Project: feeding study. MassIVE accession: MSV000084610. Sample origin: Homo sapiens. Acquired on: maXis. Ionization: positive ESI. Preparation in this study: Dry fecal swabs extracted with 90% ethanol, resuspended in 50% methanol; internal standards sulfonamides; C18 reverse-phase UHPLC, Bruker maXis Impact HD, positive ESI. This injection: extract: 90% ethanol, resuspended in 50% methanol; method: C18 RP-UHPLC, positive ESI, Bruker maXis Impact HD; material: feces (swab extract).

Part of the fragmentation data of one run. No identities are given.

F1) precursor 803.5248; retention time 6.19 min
Ion m/z: 411.2416,412.2444,413.1725,413.2557,414.2605,415.1838,415.2648,429.2508,431.2672
I(rel): 100,56,3,68,18,3,3,2,2

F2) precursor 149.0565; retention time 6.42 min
Ion m/z: 77.0374,81.0332,95.0472,105.0317,106.0350,149.0563
I(rel): 27,2,16,100,7,17

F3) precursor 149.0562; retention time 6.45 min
Ion m/z: 77.0374,95.0469,105.0317,106.0351,149.0567
I(rel): 31,12,100,8,15

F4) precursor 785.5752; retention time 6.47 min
Ion m/z: 195.1339,215.1749,221.1494,321.2513,337.2455,339.2610,355.2558,356.2590,357.2716,358.2748,359.2776,373.2657,374.2696,375.2808
I(rel): 3,3,2,3,5,9,15,6,100,27,4,8,3,3

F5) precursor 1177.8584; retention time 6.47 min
Ion m/z: 339.2617,355.2553,357.2715,358.2746,359.2775,373.2658,375.2809,376.2845,783.5593,785.5743,786.5777
I(rel): 6,4,100,27,4,5,17,5,2,10,5

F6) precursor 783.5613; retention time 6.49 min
Ion m/z: 195.1332,215.1755,243.2062,275.1951,337.2463,339.2621,355.2565,356.2595,357.2722,358.2749,359.2780,373.2666,374.2694,375.2812
I(rel): 3,3,3,2,10,9,28,8,100,25,3,13,4,3

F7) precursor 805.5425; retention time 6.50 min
Ion m/z: 123.0397,137.0542,197.0762,209.0748,223.0894,255.1124,357.2723,413.1712,413.2584,414.2622,415.1862,415.2726,416.2762,433.2841
I(rel): 4,3,2,4,3,3,5,4,100,32,5,48,13,7

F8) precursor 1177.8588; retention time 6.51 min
Ion m/z: 123.0795,339.2618,340.2633,355.2573,357.2714,358.2753,359.2757,373.2649,375.2829,376.2856,473.2315,767.5742,785.5751,786.5811
I(rel): 2,8,2,4,100,23,3,5,17,6,3,4,15,7

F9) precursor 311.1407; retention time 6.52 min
Ion m/z: 95.0846,97.0623,105.0313,123.0784,141.0667,149.0568,169.0621,181.0787,197.0551,227.0626,253.1351,293.2008,309.1604,311.1428
I(rel): 15,16,68,24,29,100,55,15,11,13,12,11,13,11

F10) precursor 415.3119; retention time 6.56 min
Ion m/z: 119.0826,123.0794,133.0989,145.0983,147.1144,159.1122,161.1291,213.1596,255.2083,357.2715,397.3017,398.3061,413.2586,413.2974
I(rel): 16,18,19,28,16,24,17,23,28,18,100,30,30,23

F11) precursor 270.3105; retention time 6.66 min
Ion m/z: 91.0542,93.0672,95.0846,102.1248,105.0693,109.0626,121.1010,123.0758,137.0942,184.2031,186.2181,187.2215,211.0898,270.3100
I(rel): 2,2,2,3,3,3,1,2,2,3,29,4,2,100

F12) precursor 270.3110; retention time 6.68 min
Ion m/z: 102.1260,109.1006,119.0833,121.0980,123.0788,123.1149,137.0926,139.0083,139.0722,184.2031,185.2049,186.2185,187.2221,270.3112
I(rel): 5,1,1,1,2,1,1,1,1,4,1,27,4,100

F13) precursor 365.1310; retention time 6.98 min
Ion m/z: 119.0820,121.0629,123.0787,137.0554,147.1160,155.1060,189.0419,193.0805,235.1271,265.1431,307.1492,363.1674,363.2403,365.1295
I(rel): 8,8,7,11,7,6,12,6,8,6,8,16,8,100

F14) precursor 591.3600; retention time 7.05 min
Ion m/z: 123.0396,179.0659,180.0989,181.0840,197.0740,211.0916,279.1162,299.1327,301.1502,302.1542,311.1386,329.1533,533.3599,591.3619
I(rel): 7,5,31,4,5,4,4,9,88,15,4,6,4,100

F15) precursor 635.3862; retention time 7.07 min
Ion m/z: 123.0399,123.0790,137.0556,139.0735,179.1014,181.0803,195.0966,197.0768,223.0883,237.1074,255.1151,267.1200,329.1534,635.3870
I(rel): 15,8,6,6,6,12,8,9,9,7,7,6,15,100

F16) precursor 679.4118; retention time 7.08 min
Ion m/z: 97.0639,123.0403,137.0562,193.0790,195.0975,197.0768,237.1064,251.1218,271.1097,323.1468,325.1581,383.1613,677.3317,679.4147
I(rel): 12,11,10,15,10,20,14,10,11,12,11,10,14,100

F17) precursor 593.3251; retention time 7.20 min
Ion m/z: 180.0995,181.1025,301.1508,302.1539,303.1646,365.1300,366.1357,466.2275
I(rel): 36,4,100,19,8,15,3,4

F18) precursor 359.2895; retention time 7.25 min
Ion m/z: 93.0688,95.0845,105.0320,107.0849,109.0998,121.0992,133.1000,135.1151,147.1145,149.1306,163.0735,163.1462,195.1359,359.2883
I(rel): 35,83,49,52,72,52,24,100,45,89,58,46,26,38

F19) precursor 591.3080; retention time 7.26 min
Ion m/z: 123.0401,137.0555,180.0997,197.0753,209.0758,251.1223,255.1165,299.1361,301.1511,302.1542,303.1653,329.1483,365.1335,466.2270
I(rel): 4,4,40,3,3,4,4,4,100,17,11,3,5,8

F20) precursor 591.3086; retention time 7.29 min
Ion m/z: 97.0631,123.0387,123.0796,180.0991,181.0830,197.0765,255.1188,299.1356,301.1505,302.1545,303.1640,329.1526,365.1306,466.2296
I(rel): 6,8,7,35,8,6,7,17,100,19,15,6,8,7

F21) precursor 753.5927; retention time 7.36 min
Ion m/z: 135.1145,149.1304,163.1461,177.1617,195.1355,209.1514,245.2224,249.1824,263.1972,323.2694,341.2794,342.2819,359.2897,360.2932
I(rel): 7,12,10,6,10,7,6,9,8,12,17,5,100,27

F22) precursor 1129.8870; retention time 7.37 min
Ion m/z: 149.1303,163.1456,195.1354,209.1511,223.1662,245.2220,249.1820,263.1974,323.2698,341.2799,342.2825,359.2900,360.2933,361.2975
I(rel): 3,2,3,2,2,2,2,2,4,13,3,100,26,4

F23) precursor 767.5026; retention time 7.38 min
Ion m/z: 123.0406,123.0790,149.1294,193.0830,209.0771,209.1506,237.1075,359.2893,360.2900,371.2924,399.2822,400.2857,755.5176,767.5079
I(rel): 20,11,13,10,18,11,11,66,15,21,67,19,11,100

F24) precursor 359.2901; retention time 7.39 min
Ion m/z: 81.0694,93.0690,95.0846,107.0847,109.0997,121.1000,123.1155,133.0999,135.1151,149.1306,161.1301,163.1460,195.1351,359.2889
I(rel): 26,27,48,47,40,59,28,27,100,74,24,46,25,32

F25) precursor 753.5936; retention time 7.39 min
Ion m/z: 135.1154,149.1304,163.1458,177.1615,195.1351,209.1503,245.2231,249.1820,263.1977,323.2694,341.2795,342.2823,359.2901,360.2933
I(rel): 7,11,10,7,10,7,5,8,7,12,18,5,100,27

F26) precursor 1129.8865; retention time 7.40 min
Ion m/z: 149.1302,163.1454,169.1202,177.1620,195.1359,209.1509,223.1670,249.1825,323.2698,341.2800,342.2832,359.2899,360.2939,361.2966
I(rel): 4,3,3,2,3,3,3,3,5,13,4,100,26,5

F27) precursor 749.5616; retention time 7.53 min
Ion m/z: 137.0558,161.1345,179.0640,197.0764,209.0753,211.0904,255.1199,295.1432,339.2641,357.2740,358.2774,359.2902,375.2839,747.3812
I(rel): 7,7,7,13,8,9,8,7,21,100,22,14,19,8

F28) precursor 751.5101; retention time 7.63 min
Ion m/z: 97.0641,123.0418,137.0543,181.0807,193.0807,197.0763,209.0786,211.0921,237.1064,239.1220,255.1164,295.1481,341.1501,751.5089
I(rel): 1,3,2,2,2,3,2,3,2,2,2,2,2,100

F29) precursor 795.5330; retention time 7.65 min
Ion m/z: 123.0408,137.0567,195.0986,197.0745,209.0781,211.0907,223.0915,237.1049,255.1171,267.1175,341.1521,415.1870,793.3683,795.5359
I(rel): 3,3,3,2,3,2,2,3,4,2,2,2,2,100

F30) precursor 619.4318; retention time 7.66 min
Ion m/z: 123.0399,181.0799,197.0768,209.0759,211.0926,323.1436,329.1540,393.9691,455.9820,475.9893,477.9835,539.9993,558.0103,619.4323
I(rel): 2,2,1,2,1,1,1,2,2,3,5,11,4,100
